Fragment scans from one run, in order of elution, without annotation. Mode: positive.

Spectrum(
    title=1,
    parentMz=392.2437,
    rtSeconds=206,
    mz=np.array([82.8656, 98.0936, 117.1045, 117.8747, 121.0290, 121.8867, 136.9075, 142.9963, 145.0506, 149.0236, 152.1201, 159.0639, 172.9843, 194.9026, 202.1122, 203.1095, 216.1217, 271.0756, 312.1078, 345.2336]),
    height=np.array([33, 100, 39, 22, 38, 29, 27, 31, 43, 33, 32, 29, 27, 27, 33, 24, 40, 30, 26, 29])
)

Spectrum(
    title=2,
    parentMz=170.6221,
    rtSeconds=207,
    mz=np.array([54.9566, 68.9134, 89.0523, 92.0524, 99.9590, 101.9670, 115.0528, 116.0479, 117.0559, 117.9936, 118.0646, 119.0660, 125.9993, 128.0544, 130.9921, 134.0118, 139.0490, 140.0452, 146.0664, 152.0634, 154.0632, 164.0464, 165.0677, 166.0641, 167.0723, 168.0770, 169.0767]),
    height=np.array([6, 6, 6, 7, 7, 7, 19, 13, 22, 7, 32, 13, 6, 6, 6, 6, 9, 6, 6, 11, 7, 6, 21, 29, 100, 20, 6])
)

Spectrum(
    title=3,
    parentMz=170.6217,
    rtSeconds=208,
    mz=np.array([81.9693, 100.8825, 106.0612, 115.0587, 116.0548, 117.0566, 118.0622, 119.0611, 119.1249, 125.0627, 133.8874, 134.9397, 140.0578, 143.0577, 152.8673, 152.9977, 154.0731, 155.8396, 161.1695, 165.0739, 166.0579, 167.0208, 167.0721, 168.0767, 169.0669]),
    height=np.array([19, 13, 14, 19, 13, 47, 53, 12, 21, 16, 14, 16, 14, 17, 17, 11, 20, 16, 14, 13, 26, 16, 100, 15, 15])
)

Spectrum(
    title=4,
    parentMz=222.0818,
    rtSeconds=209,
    mz=np.array([97.9690, 103.9716, 105.9895, 121.0640, 135.9945, 165.0230, 177.9170, 188.1050]),
    height=np.array([38, 45, 47, 54, 100, 47, 9, 49])
)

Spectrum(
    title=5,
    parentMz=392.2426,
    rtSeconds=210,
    mz=np.array([96.0830, 97.8982, 98.0937, 99.1033, 102.1017, 116.1094, 119.0620, 124.1207, 129.0540, 133.0597, 141.0713, 142.0744, 155.0828, 167.0775, 168.0798, 187.0872, 202.1035, 216.1190, 258.1996, 258.9037, 272.9436, 282.1651, 286.2160, 287.2093, 316.1968, 329.2219]),
    height=np.array([14, 22, 100, 19, 7, 19, 12, 18, 11, 15, 18, 18, 16, 14, 11, 18, 16, 12, 18, 13, 18, 10, 27, 15, 13, 13])
)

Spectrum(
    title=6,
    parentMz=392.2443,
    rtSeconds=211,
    mz=np.array([58.0490, 96.0792, 97.1217, 98.0961, 99.0974, 105.0307, 116.0580, 124.0853, 146.9821, 149.0161, 155.0879, 166.1578, 168.0902, 202.1125, 219.9132, 225.0403, 258.9326, 260.8257, 268.1705, 268.2128, 270.8466, 280.1961, 286.2157, 287.2331, 303.1435, 311.1736, 330.8022, 355.0890]),
    height=np.array([20, 17, 23, 100, 18, 14, 12, 16, 16, 21, 25, 15, 15, 16, 16, 16, 27, 15, 16, 16, 15, 13, 19, 20, 18, 15, 15, 21])
)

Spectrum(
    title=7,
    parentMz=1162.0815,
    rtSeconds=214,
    mz=np.array([109.0481, 133.9750, 153.1899, 181.0395, 182.1687, 238.1422, 239.0897, 241.0647, 241.1248, 242.0734, 243.0728, 397.0960, 433.4003, 442.2336, 557.7986, 658.9059, 693.6345, 733.0439, 772.0426, 786.7902, 789.9534, 845.2651, 943.9999, 944.0611, 984.6558, 991.2310, 1031.5573, 1064.5673]),
    height=np.array([24, 8, 13, 11, 7, 20, 26, 100, 24, 25, 10, 14, 18, 14, 21, 16, 13, 10, 17, 9, 7, 14, 20, 16, 11, 19, 19, 14])
)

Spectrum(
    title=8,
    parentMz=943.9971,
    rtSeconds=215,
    mz=np.array([235.8718, 241.0676, 247.0143, 298.8958, 317.9654, 339.2761, 369.0445, 373.9588, 458.8407, 462.8914, 516.7592, 550.7605, 555.7653, 578.1240, 599.7532, 625.7515, 672.8663, 683.7314, 694.3375, 707.0614, 714.2191, 739.7526, 775.9413, 799.3069, 827.7596, 858.2077, 924.4478, 943.9987]),
    height=np.array([36, 73, 46, 86, 24, 59, 75, 39, 44, 36, 54, 51, 47, 36, 27, 81, 59, 47, 46, 53, 61, 31, 53, 39, 29, 46, 59, 100])
)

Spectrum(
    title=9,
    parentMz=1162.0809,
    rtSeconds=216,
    mz=np.array([60.0819, 181.0449, 204.0411, 227.8376, 238.0993, 239.0832, 241.0666, 242.0716, 243.1380, 440.9330, 645.9221, 645.9676, 706.6592, 711.9814, 718.8171, 722.2792, 724.7741, 785.7134, 848.0745, 854.7593, 863.9432, 869.7859, 885.0914, 889.6985, 922.5847, 943.9868, 944.0328, 1071.5801]),
    height=np.array([34, 26, 18, 35, 30, 24, 100, 23, 41, 21, 27, 27, 17, 24, 18, 36, 25, 26, 40, 23, 20, 21, 20, 28, 20, 19, 23, 29])
)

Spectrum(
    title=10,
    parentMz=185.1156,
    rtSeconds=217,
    mz=np.array([98.9606, 98.9798, 101.9510, 104.9573, 116.9776, 120.9525, 136.9682, 170.0987]),
    height=np.array([66, 100, 32, 48, 21, 46, 29, 46])
)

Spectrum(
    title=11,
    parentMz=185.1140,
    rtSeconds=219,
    mz=np.array([59.0465, 98.9625, 98.9910, 101.9529, 104.0396, 117.0615, 118.9708, 120.9568, 121.0969, 127.0538, 132.9586, 143.0964, 148.9601, 170.0882]),
    height=np.array([33, 59, 100, 52, 47, 18, 48, 38, 44, 60, 56, 20, 55, 44])
)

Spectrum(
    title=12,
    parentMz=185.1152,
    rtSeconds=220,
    mz=np.array([72.1020, 92.0503, 98.9644, 98.9829, 115.9613, 126.9684, 144.0740, 156.9671, 167.0772, 169.0848]),
    height=np.array([42, 41, 38, 100, 30, 21, 33, 38, 24, 36])
)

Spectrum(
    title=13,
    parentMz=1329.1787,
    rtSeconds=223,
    mz=np.array([97.8666, 258.7306, 276.1194, 294.0667, 344.0439, 402.3288, 408.1619, 408.2390, 409.1638, 410.1655, 411.2976, 522.9352, 532.0321, 567.1688, 603.7908, 678.8578, 698.2394, 759.7917, 781.0612, 804.4636, 839.4478, 921.9857, 1004.3775, 1025.7925, 1042.0035, 1084.9254, 1149.5927, 1178.3027]),
    height=np.array([7, 9, 11, 8, 9, 9, 100, 10, 28, 12, 10, 8, 10, 8, 7, 8, 11, 8, 11, 11, 10, 7, 15, 10, 9, 8, 12, 7])
)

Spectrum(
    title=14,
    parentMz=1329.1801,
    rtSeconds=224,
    mz=np.array([91.9111, 213.1039, 227.2609, 272.9040, 276.1122, 285.1921, 290.3174, 298.1282, 302.9214, 326.0872, 406.9812, 408.0620, 408.1627, 408.6935, 409.1642, 410.1670, 498.0544, 559.8499, 623.8157, 744.7898, 809.3088, 833.0759, 853.2288, 943.9507, 944.0302, 1256.3071, 1294.0765, 1315.1841]),
    height=np.array([15, 8, 12, 9, 9, 9, 7, 10, 7, 11, 16, 9, 100, 8, 25, 8, 9, 11, 12, 12, 9, 9, 7, 15, 8, 9, 7, 8])
)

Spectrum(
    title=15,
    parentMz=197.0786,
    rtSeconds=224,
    mz=np.array([101.9488, 120.9436, 137.9622, 138.9496, 139.9518, 156.9667, 158.9711, 174.9717, 184.1107]),
    height=np.array([42, 44, 33, 49, 43, 100, 17, 43, 28])
)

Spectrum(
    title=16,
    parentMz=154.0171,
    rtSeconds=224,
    mz=np.array([98.9967, 100.9973, 126.0123, 128.0046, 152.0562]),
    height=np.array([100, 71, 25, 37, 25])
)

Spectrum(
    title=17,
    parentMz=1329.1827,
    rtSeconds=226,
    mz=np.array([75.9585, 161.0229, 249.1082, 276.1160, 301.8035, 310.1768, 352.8641, 355.2198, 379.9367, 391.9643, 402.9198, 408.0661, 408.1627, 409.1640, 410.1556, 414.2774, 574.7640, 614.9686, 743.8829, 776.8447, 832.7772, 848.1492, 943.9813, 951.8682, 999.2304, 1007.7803, 1151.8409, 1182.4740]),
    height=np.array([9, 16, 14, 11, 15, 16, 10, 11, 10, 10, 14, 11, 100, 44, 11, 16, 11, 10, 10, 15, 14, 13, 10, 14, 11, 11, 13, 10])
)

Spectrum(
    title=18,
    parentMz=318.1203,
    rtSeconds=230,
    mz=np.array([48.0523, 107.0482, 133.9657, 136.8632, 139.0091, 147.0832, 156.0061, 164.1164, 172.0326, 184.1431, 184.2268, 196.0776, 197.0871, 214.8244, 216.1158, 224.0556, 226.0831, 228.1408, 232.1416, 255.0776, 260.0511, 262.0611, 286.0725, 302.0835, 312.9380, 315.8991, 316.1218, 318.1212]),
    height=np.array([19, 90, 33, 31, 45, 33, 20, 55, 34, 37, 35, 53, 48, 19, 57, 26, 37, 56, 50, 54, 23, 18, 44, 37, 38, 28, 100, 50])
)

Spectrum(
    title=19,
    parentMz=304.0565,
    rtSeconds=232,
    mz=np.array([116.9043, 117.0679, 118.0778, 128.9047, 176.1083, 186.9330, 216.1510, 216.9499, 217.0357, 217.9633, 218.8781, 231.1028, 244.9943, 302.1840]),
    height=np.array([26, 51, 45, 36, 30, 29, 33, 100, 11, 35, 9, 26, 23, 36])
)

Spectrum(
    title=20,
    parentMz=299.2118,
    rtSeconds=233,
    mz=np.array([99.0061, 110.0752, 123.1160, 133.0780, 145.0482, 150.9758, 164.9846, 169.0876, 174.0331, 183.1021, 184.1107, 185.1192, 189.0562, 194.9082, 197.1208, 210.0899, 210.1199, 212.1429, 216.9507, 223.0885, 225.1406, 226.0803, 242.1488, 242.1953, 254.1875, 255.1954, 282.1716, 282.1950]),
    height=np.array([30, 33, 45, 57, 47, 36, 40, 44, 44, 37, 100, 91, 31, 46, 33, 36, 59, 42, 34, 39, 43, 42, 32, 31, 49, 34, 41, 41])
)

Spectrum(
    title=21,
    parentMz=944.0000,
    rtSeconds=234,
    mz=np.array([158.9611, 209.1074, 366.9444, 377.1835, 432.8329, 434.7565, 438.9958, 460.4836, 474.7947, 563.7046, 614.7419, 622.9713, 632.8867, 644.8550, 659.6677, 662.8000, 688.7264, 725.9587, 766.9798, 771.0201, 773.7029, 779.0103, 811.7177, 815.8683, 846.9503, 867.0173, 903.0049, 922.0224]),
    height=np.array([87, 98, 68, 70, 53, 57, 66, 68, 60, 87, 60, 77, 81, 77, 83, 79, 64, 81, 45, 100, 68, 94, 64, 53, 57, 62, 51, 83])
)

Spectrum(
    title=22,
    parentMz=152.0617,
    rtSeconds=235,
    mz=np.array([56.0361, 93.8948, 102.0413, 106.0643, 107.0716, 108.0609, 122.0149, 125.0371, 126.0453, 127.0471, 133.8483, 150.0431, 150.1283, 152.0603]),
    height=np.array([15, 20, 30, 22, 17, 12, 4, 16, 79, 16, 9, 45, 13, 100])
)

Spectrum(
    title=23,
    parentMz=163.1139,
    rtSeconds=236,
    mz=np.array([70.9490, 75.0660, 80.8952, 99.0239, 101.9609, 115.0501, 137.0403, 138.0487, 139.0554, 139.1453, 140.0621, 146.0856, 151.0541, 152.0640, 160.9472]),
    height=np.array([48, 34, 33, 32, 41, 100, 41, 45, 58, 48, 27, 45, 40, 56, 56])
)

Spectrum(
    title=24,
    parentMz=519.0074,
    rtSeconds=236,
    mz=np.array([55.8961, 97.9887, 150.9672, 164.0222, 170.9744, 205.0715, 234.9005, 280.9125, 285.0711, 288.0327, 333.8679, 345.0783, 378.2044, 387.8415, 411.9391, 425.0252, 441.3201, 446.8665, 452.9289]),
    height=np.array([49, 56, 60, 68, 40, 75, 61, 19, 79, 61, 35, 91, 65, 65, 63, 100, 54, 42, 46])
)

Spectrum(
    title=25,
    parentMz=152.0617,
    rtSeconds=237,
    mz=np.array([102.0453, 106.0674, 107.0685, 150.0465, 150.0796, 152.0592]),
    height=np.array([29, 11, 58, 47, 29, 100])
)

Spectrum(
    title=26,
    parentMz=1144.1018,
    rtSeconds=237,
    mz=np.array([133.9819, 201.1061, 221.1070, 223.0919, 224.0915, 225.1057, 241.0691, 307.8850, 381.2920, 570.7580, 576.9660, 605.8026, 614.2828, 628.6522, 668.8447, 671.8749, 722.8084, 749.3597, 816.6640, 877.6337, 886.7319, 938.4917, 943.9934, 944.9662, 948.2731, 1017.8584, 1024.0083, 1053.9819]),
    height=np.array([30, 24, 31, 100, 25, 28, 20, 25, 26, 16, 22, 15, 22, 22, 16, 18, 16, 20, 17, 21, 26, 20, 53, 24, 22, 16, 16, 26])
)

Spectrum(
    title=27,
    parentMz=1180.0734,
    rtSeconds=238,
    mz=np.array([68.8936, 116.1330, 257.8766, 259.0551, 260.0559, 260.1349, 277.0762, 311.2577, 663.9639, 696.7574, 723.2103, 725.8462, 742.7006, 750.7667, 761.2084, 778.8827, 793.1849, 810.7654, 827.9600, 838.1340, 848.4107, 872.9704, 911.3620, 924.9985, 935.5617, 943.9818, 945.0162, 1150.7612]),
    height=np.array([10, 15, 8, 100, 10, 9, 11, 9, 9, 8, 10, 8, 8, 12, 10, 8, 12, 14, 10, 14, 8, 8, 14, 8, 8, 35, 9, 8])
)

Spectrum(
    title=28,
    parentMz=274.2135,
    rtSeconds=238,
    mz=np.array([114.9947, 119.0715, 147.0955, 158.0965, 164.9336, 166.0757, 173.0473, 176.1403, 176.9520, 177.1401, 183.0753, 185.1142, 198.1273, 198.8741, 198.9303, 201.1401, 212.1260, 214.1339, 217.9370, 220.8705, 234.9517, 255.2083, 255.9752]),
    height=np.array([21, 24, 12, 16, 25, 19, 28, 100, 22, 31, 22, 54, 34, 29, 26, 7, 25, 22, 16, 23, 31, 22, 19])
)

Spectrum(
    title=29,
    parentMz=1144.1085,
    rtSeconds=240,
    mz=np.array([67.9862, 118.8925, 135.0044, 193.8037, 199.9251, 203.8586, 220.1372, 222.1054, 223.0928, 224.0924, 225.1175, 226.1041, 227.1618, 418.1878, 475.2627, 543.5110, 621.7590, 734.6340, 745.6263, 789.0804, 795.6666, 836.8658, 894.6438, 908.4550, 943.9673, 944.0068, 992.8415, 1136.7787]),
    height=np.array([13, 16, 10, 13, 12, 9, 8, 9, 100, 27, 9, 13, 15, 10, 8, 10, 8, 12, 9, 10, 9, 9, 9, 14, 31, 18, 10, 10])
)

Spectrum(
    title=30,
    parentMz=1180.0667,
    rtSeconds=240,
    mz=np.array([72.9785, 107.9702, 112.0974, 166.8227, 202.0442, 238.0284, 239.0983, 239.1629, 259.0611, 259.1266, 260.0658, 261.8356, 283.1386, 351.8963, 404.8076, 502.8140, 617.8845, 741.9405, 877.9811, 943.9886, 944.0380, 944.9352, 944.9822, 945.9756, 948.9470, 1057.2343, 1148.6744, 1177.7283]),
    height=np.array([43, 58, 53, 37, 47, 35, 49, 60, 77, 81, 55, 35, 44, 41, 52, 55, 57, 34, 42, 100, 41, 41, 42, 37, 36, 36, 41, 36])
)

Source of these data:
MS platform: maXis
Dose: 10 µM
Run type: standard
Extract: methanol
Title: NIH Pharmacologically Active Library
